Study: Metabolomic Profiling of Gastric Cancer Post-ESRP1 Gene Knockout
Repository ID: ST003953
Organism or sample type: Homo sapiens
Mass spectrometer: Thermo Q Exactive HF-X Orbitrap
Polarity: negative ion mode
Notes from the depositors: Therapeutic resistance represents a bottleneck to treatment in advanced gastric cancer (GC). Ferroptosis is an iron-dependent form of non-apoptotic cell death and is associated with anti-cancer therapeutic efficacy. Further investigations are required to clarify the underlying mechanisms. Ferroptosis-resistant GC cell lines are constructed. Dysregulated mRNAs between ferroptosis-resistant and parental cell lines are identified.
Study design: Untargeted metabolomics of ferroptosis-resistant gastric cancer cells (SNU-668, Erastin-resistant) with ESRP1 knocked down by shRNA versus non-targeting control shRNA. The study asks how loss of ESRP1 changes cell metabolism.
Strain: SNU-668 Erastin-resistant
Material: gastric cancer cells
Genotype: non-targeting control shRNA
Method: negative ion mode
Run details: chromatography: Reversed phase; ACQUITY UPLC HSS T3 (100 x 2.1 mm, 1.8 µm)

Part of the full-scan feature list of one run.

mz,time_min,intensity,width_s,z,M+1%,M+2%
186.8501,7.68,3.1e5,12,-,-,-
159.9814,7.69,3.1e5,8,-,-,-
90.9986,7.69,3.0e5,7,-,-,-
197.7917,7.69,2.9e5,9,-,-,-
197.7572,7.70,1.1e6,16,-,-,-
195.7608,7.70,8.1e5,20,-,-,-
199.7533,7.70,5.4e5,19,-,-,-
168.8492,7.70,4.6e5,15,-,-,-
210.8508,7.70,4.3e5,15,-,-,-
132.9225,7.70,3.3e5,11,-,-,-
176.9687,7.70,3.3e5,3,-,-,-
144.9225,7.73,3.6e5,18,-,-,-
177.9655,7.74,3.2e5,17,-,-,-
387.9400,7.75,3.4e5,8,-,-,-
99.9247,7.75,3.4e5,20,-,-,-
96.9685,7.76,7.9e5,9,-,-,-
388.9366,7.76,2.9e5,12,-,-,-
96.9590,7.77,2.9e6,9,-,-,-
163.8965,7.78,1.1e6,19,-,-,-
165.8937,7.80,4.1e5,13,-,-,-
150.9815,7.80,2.9e5,6,-,-,-
112.9845,7.81,2.7e6,10,-,-,-
130.0863,7.81,1.7e6,26,-,-,-
197.8177,7.81,4.3e5,2,-,-,-
197.8180,7.83,4.6e5,3,-,-,-
96.9590,7.85,3.5e6,3,-,-,-
173.9254,7.86,3.3e5,5,-,-,-
112.9845,7.87,3.0e6,8,-,-,-
178.9770,7.87,9.2e5,16,-,-,-
80.9737,7.88,3.6e6,1,-,-,-
122.8931,7.88,1.2e6,19,-,-,-
226.9655,7.88,7.5e5,13,-,-,-
160.9817,7.88,4.9e5,6,-,-,-
146.9377,7.88,2.9e5,6,-,-,-
197.7964,7.91,5.4e5,7,-,-,-
195.8017,7.91,2.8e5,4,-,-,-
108.9008,7.95,1.4e6,2,-,-,-
